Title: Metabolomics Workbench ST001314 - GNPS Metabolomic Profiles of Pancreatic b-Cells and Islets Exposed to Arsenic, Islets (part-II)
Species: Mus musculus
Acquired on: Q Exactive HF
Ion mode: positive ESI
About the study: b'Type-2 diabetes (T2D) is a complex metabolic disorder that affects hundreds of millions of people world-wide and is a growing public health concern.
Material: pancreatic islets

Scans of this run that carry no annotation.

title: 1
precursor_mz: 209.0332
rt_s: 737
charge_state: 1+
84.9596  999 | 98.9865  42 | 100.9584  31 | 102.9701  158 | 120.9805  41 | 144.9847  64 | 162.9951  250 | 177.0077  58
181.0032  33

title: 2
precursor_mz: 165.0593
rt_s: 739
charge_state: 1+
84.9596  999 | 91.9391  37 | 102.0091  32 | 102.9701  155 | 104.9479  152 | 104.9633  36 | 105.9648  37 | 106.9637  157
116.9858  68 | 119.0189  31 | 120.0200  180 | 120.9806  56 | 121.0164  85 | 134.9962  72 | 138.0305  39 | 152.9688  35

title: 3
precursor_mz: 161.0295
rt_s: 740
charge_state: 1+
96.9377  124 | 97.0041  42 | 113.0189  156 | 114.9485  92 | 115.0146  999 | 119.0169  63 | 127.0346  458 | 129.0302  997
132.9586  141 | 133.0249  197 | 146.9730  147 | 147.0153  99 | 147.0408  143 | 159.0127  52

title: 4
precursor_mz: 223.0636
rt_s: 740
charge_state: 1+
73.0467  26 | 84.9594  46 | 91.0573  18 | 93.0195  12 | 127.9561  28 | 145.9666  53 | 149.0235  25 | 159.9823  32
162.9976  13 | 163.0277  38 | 163.9771  45 | 177.9667  41 | 177.9958  21 | 191.0232  41 | 191.1048  23 | 192.9840  18
207.0320  289 | 208.0339  16 | 209.0112  227 | 223.0626  999

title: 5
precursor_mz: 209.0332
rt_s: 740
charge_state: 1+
84.9596  999 | 98.9864  40 | 100.9581  34 | 102.9701  140 | 120.9808  37 | 144.9895  73 | 162.9590  30 | 162.9959  244
177.0075  55 | 181.0029  33

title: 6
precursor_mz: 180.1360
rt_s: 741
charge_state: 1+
84.9597  999 | 102.9702  151 | 116.9858  91 | 120.9808  41 | 134.9964  102

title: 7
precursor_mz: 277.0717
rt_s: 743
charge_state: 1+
84.9598  28 | 165.0493  12 | 173.0783  10 | 213.0441  13 | 220.9058  14 | 231.0552  29 | 235.1714  16 | 245.1574  11
248.9350  30 | 249.0596  10 | 262.9274  32 | 262.9836  20 | 277.0721  999

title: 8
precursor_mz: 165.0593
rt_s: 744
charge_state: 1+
70.9803  33 | 84.9596  999 | 91.9393  44 | 102.9701  153 | 104.9483  166 | 104.9636  31 | 105.9648  38 | 106.9637  162
116.9858  71 | 120.0200  177 | 120.9807  61 | 121.0164  94 | 134.9964  77 | 138.0306  40 | 152.9702  37

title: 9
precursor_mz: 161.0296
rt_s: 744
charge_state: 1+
96.9376  135 | 97.0037  43 | 113.0189  145 | 114.9481  89 | 115.0146  999 | 119.0161  56 | 127.0346  429 | 129.0303  977
132.9582  132 | 133.0250  188 | 146.9723  126 | 147.0157  83 | 147.0409  125 | 159.0128  49

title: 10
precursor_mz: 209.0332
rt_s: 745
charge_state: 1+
84.9596  999 | 98.9867  38 | 100.9582  38 | 102.9701  143 | 120.9808  34 | 144.9849  69 | 162.9592  33 | 162.9957  239
177.0070  49 | 181.0045  33

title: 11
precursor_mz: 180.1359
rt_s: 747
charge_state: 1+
84.9596  999 | 102.9702  163 | 116.9858  95 | 120.9808  46 | 134.9964  110

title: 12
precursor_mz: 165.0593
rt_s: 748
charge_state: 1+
70.9801  30 | 84.9596  999 | 91.9391  39 | 102.9702  152 | 104.9483  163 | 104.9633  34 | 105.9650  38 | 106.9637  164
116.9856  69 | 120.0200  190 | 120.9806  60 | 121.0163  88 | 122.9584  31 | 134.9963  79 | 138.0305  42 | 152.9692  39

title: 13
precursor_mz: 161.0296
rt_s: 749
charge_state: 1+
96.9376  133 | 97.0036  36 | 113.0187  143 | 114.9483  87 | 115.0144  999 | 119.0164  56 | 119.9507  31 | 127.0344  421
129.0301  953 | 132.9585  130 | 133.0249  191 | 146.9725  133 | 147.0153  84 | 147.0407  123 | 159.0126  47

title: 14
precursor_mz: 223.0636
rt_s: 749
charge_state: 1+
57.0701  19 | 73.0467  21 | 84.9595  38 | 91.0570  17 | 100.9909  17 | 105.9351  18 | 127.9541  25 | 145.0169  16
145.9662  69 | 149.0240  25 | 149.9616  19 | 159.9567  17 | 159.9831  26 | 163.0276  56 | 163.9770  40 | 177.9670  53
177.9966  28 | 191.1045  20 | 192.9807  17 | 207.0317  246 | 208.0348  17 | 208.1058  16 | 209.0116  200 | 219.2347  20
223.0627  999

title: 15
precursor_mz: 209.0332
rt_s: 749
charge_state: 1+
84.9597  999 | 98.9865  35 | 100.9584  43 | 102.9703  140 | 120.9808  38 | 144.9894  80 | 162.9591  31 | 162.9961  248
177.0080  54 | 181.0026  33

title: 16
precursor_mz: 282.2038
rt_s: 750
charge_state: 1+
60.0814  18 | 84.9595  42 | 147.9574  17 | 159.0124  24 | 235.9093  25 | 236.9202  59 | 250.1784  192 | 253.9319  23
254.9327  29 | 282.2052  999

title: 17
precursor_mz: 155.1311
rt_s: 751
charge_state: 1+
60.0809  163 | 80.9925  33 | 95.0082  65 | 99.0030  111 | 106.9433  171 | 108.9588  156 | 113.0187  999 | 122.9743  35
123.0029  85 | 127.0343  110 | 141.0133  530

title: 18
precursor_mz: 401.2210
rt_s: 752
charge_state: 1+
239.0936  61 | 241.0711  64 | 255.0891  35 | 257.1055  36 | 259.0859  61 | 351.1829  42 | 369.1949  999 | 370.1098  33
370.2019  51 | 387.2054  479 | 388.2105  40 | 401.2245  158

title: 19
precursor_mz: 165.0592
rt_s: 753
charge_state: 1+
70.9802  35 | 84.9596  999 | 91.9392  44 | 102.0091  36 | 102.9701  141 | 104.9483  174 | 104.9635  38 | 105.9648  40
106.9636  179 | 116.9857  71 | 119.0187  32 | 120.0199  203 | 120.9805  54 | 121.0163  97 | 122.9586  31 | 134.9961  74
138.0303  43 | 152.9696  40

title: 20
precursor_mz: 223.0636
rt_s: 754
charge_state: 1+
73.0473  20 | 84.9597  46 | 91.0564  21 | 107.0846  18 | 127.9557  55 | 145.0159  21 | 145.9659  107 | 149.0229  45
149.9606  26 | 159.9823  28 | 162.9981  19 | 163.0284  75 | 163.9769  49 | 177.9671  63 | 177.9969  31 | 187.1487  30
191.0218  65 | 191.1045  40 | 192.0112  18 | 192.9855  28 | 194.9844  18 | 207.0324  215 | 209.0114  154 | 210.0123  26
223.0623  999

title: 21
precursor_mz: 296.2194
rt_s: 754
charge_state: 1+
144.9975  67 | 264.1929  999 | 265.1959  49 | 279.2296  31

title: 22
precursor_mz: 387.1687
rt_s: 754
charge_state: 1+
141.0223  37 | 167.0015  81 | 185.0119  367 | 203.0224  676 | 217.0397  40 | 221.0330  198 | 227.0952  61 | 245.1061  163
263.1176  51 | 355.1420  999 | 356.1492  40 | 373.1526  671

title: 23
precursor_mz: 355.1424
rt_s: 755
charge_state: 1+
84.9596  37 | 141.0225  48 | 159.0334  62 | 167.0019  134 | 185.0124  543 | 203.0226  999 | 204.0251  37 | 217.0384  101
221.0327  324 | 221.9705  40 | 227.0951  78 | 241.0694  32 | 245.1073  237 | 245.8181  34 | 263.1155  93 | 309.0073  80
341.1613  41 | 355.1442  857

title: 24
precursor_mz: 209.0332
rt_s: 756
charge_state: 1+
84.9596  999 | 98.9863  37 | 100.9584  40 | 102.9702  148 | 120.9805  34 | 144.9852  75 | 144.9892  76 | 162.9587  32
162.9953  237 | 177.0076  52 | 181.0049  31

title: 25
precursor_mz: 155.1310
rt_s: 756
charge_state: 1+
60.0809  206 | 80.9929  36 | 90.9030  35 | 95.0083  64 | 99.0031  105 | 106.9435  160 | 108.9589  177 | 113.0188  999
122.9746  41 | 123.0031  93 | 127.0343  106 | 141.0135  550

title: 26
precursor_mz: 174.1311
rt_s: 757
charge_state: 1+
57.0700  19 | 62.0059  16 | 81.9449  15 | 84.9436  29 | 88.0212  14 | 96.9626  12 | 98.9594  262 | 100.9383  14
114.9643  30 | 116.9664  24 | 117.9662  27 | 118.0679  109 | 118.9625  14 | 122.0091  14 | 130.9820  21 | 131.9821  37
132.0814  96 | 132.9789  20 | 142.9494  58 | 145.0874  13 | 145.9980  28 | 146.9942  12 | 157.9978  26 | 159.0157  42
159.1042  21 | 160.0139  379 | 160.9612  71 | 161.0100  177 | 174.1292  999

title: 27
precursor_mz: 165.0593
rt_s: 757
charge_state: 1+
70.9802  35 | 84.9597  999 | 91.9393  47 | 102.0093  36 | 102.9702  132 | 104.9484  184 | 104.9635  40 | 105.9648  42
106.9637  178 | 116.9858  70 | 119.0189  36 | 120.0200  203 | 120.9807  53 | 121.0165  100 | 122.9574  32 | 134.9965  66
138.0304  45 | 152.9700  43

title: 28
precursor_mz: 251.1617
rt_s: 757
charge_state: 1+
57.0840  17 | 81.0701  20 | 84.9596  42 | 98.9842  203 | 107.0844  23 | 151.0776  18 | 174.9550  34 | 174.9914  34
188.9679  124 | 191.0609  22 | 192.9659  85 | 204.9319  28 | 204.9693  40 | 205.0065  138 | 206.9793  331 | 207.9803  24
218.9825  107 | 219.0203  34 | 219.0568  36 | 220.9965  43 | 222.9820  28 | 223.0267  20 | 233.1127  26 | 236.9916  241
240.9170  30 | 251.1637  999

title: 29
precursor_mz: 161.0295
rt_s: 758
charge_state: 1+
96.9376  148 | 97.0041  39 | 113.0187  135 | 114.9481  84 | 115.0145  999 | 119.0167  66 | 127.0346  418 | 129.0302  942
132.9585  114 | 133.0250  167 | 146.9729  114 | 147.0149  88 | 147.0404  108 | 159.0126  46

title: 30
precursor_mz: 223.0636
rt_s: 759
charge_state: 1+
57.0699  36 | 73.0468  18 | 83.9287  16 | 84.9595  78 | 91.0562  28 | 100.9912  17 | 105.9346  25 | 115.9648  19
127.9566  28 | 145.0183  21 | 145.9668  125 | 149.0226  62 | 149.9611  38 | 159.9824  39 | 162.9996  19 | 163.0280  89
163.9772  125 | 177.9614  94 | 177.9934  64 | 181.0379  15 | 181.9886  31 | 191.0257  85 | 191.1032  46 | 191.9802  25
194.9816  29 | 196.0080  21 | 205.1589  19 | 207.0318  194 | 209.0102  143 | 223.0619  999
